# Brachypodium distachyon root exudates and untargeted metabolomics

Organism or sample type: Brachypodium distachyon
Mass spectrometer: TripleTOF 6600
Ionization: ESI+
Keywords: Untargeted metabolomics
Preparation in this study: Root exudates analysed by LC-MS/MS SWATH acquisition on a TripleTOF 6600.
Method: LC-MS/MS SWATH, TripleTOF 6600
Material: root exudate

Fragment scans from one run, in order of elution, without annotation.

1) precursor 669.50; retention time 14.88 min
86.096 22
116.069 14
196.062 100
197.065 7
199.178 10
218.039 22
234.015 39
245.182 10
263.135 8
391.113 13
413.085 36
414.085 10
415.081 9
429.061 21
445.030 9
447.032 10
608.138 9
624.113 7

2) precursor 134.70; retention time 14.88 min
50.972 38
57.934 11
58.988 100
61.010 11
62.989 98
72.936 22
73.974 12
74.978 45
75.980 13
78.013 10
81.989 30
82.991 61
84.958 12
85.961 13
86.957 10
101.996 14
102.969 12
104.966 11

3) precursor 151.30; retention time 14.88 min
55.934 19
57.934 42
59.929 19
61.010 8
61.927 10
62.989 17
71.928 8
72.936 100
74.936 10
87.906 21
102.928 20
116.908 9
117.915 8
120.923 9
130.949 8
132.939 8
135.028 10
135.924 7

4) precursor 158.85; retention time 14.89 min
56.048 2
56.964 4
57.935 5
58.065 6
61.010 15
62.017 5
62.989 5
63.997 57
65.992 2
79.020 100
80.021 2
81.015 4
100.076 3
119.917 10
120.922 6
135.948 3

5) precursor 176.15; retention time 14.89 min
55.934 10
56.942 10
57.933 8
58.065 10
58.987 7
70.063 7
72.937 18
79.020 25
101.002 100
101.919 9
101.997 8
102.927 9
119.917 5
121.912 6
132.938 7
134.954 47
143.070 6
144.079 20

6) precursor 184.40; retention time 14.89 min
56.048 5
63.997 4
70.063 5
79.020 20
84.957 6
100.073 6
100.989 8
102.913 6
102.968 12
103.939 8
108.028 11
118.998 17
130.950 22
174.004 100
175.007 19
176.001 5
179.000 5
181.951 7

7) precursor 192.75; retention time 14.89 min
56.049 11
61.010 5
70.064 22
72.936 6
79.021 7
87.066 5
100.075 100
100.913 6
108.010 6
114.090 29
118.922 7
119.917 5
144.041 13
152.036 12
174.004 8
175.005 7
176.000 9
189.982 19

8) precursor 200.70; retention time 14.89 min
57.934 13
70.064 6
72.937 6
79.019 8
100.073 30
101.077 18
119.916 10
120.923 15
127.053 23
135.945 17
153.054 7
154.063 67
155.063 8
163.950 8
181.074 100
182.078 13
197.063 34
198.056 25

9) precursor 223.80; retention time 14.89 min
61.010 6
79.020 7
87.983 7
100.075 7
100.988 6
103.005 100
104.005 14
105.001 13
110.058 8
127.967 12
128.942 6
130.958 9
142.989 25
146.993 58
147.996 8
148.990 8
174.002 5
196.059 14

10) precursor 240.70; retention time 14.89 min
84.958 2
85.971 5
86.096 100
87.099 2
100.074 2
132.100 3
148.961 32
149.960 4
150.957 5
163.984 40
164.985 6
165.981 8
168.913 3
174.004 3
196.061 16
218.030 14

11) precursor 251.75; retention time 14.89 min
86.096 27
87.098 19
100.074 22
119.915 32
134.945 45
153.892 63
155.890 43
157.887 15
168.915 79
170.914 100
172.911 59
174.004 29
174.907 14
196.061 99
218.031 83
219.031 18
220.028 18
234.008 51

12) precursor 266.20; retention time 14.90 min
70.065 17
79.021 3
100.075 3
101.948 9
103.053 13
116.069 42
117.020 5
118.923 6
120.080 100
121.083 9
133.946 6
134.939 6
136.953 3
179.961 5
180.981 4
196.062 17
249.980 4
251.981 4
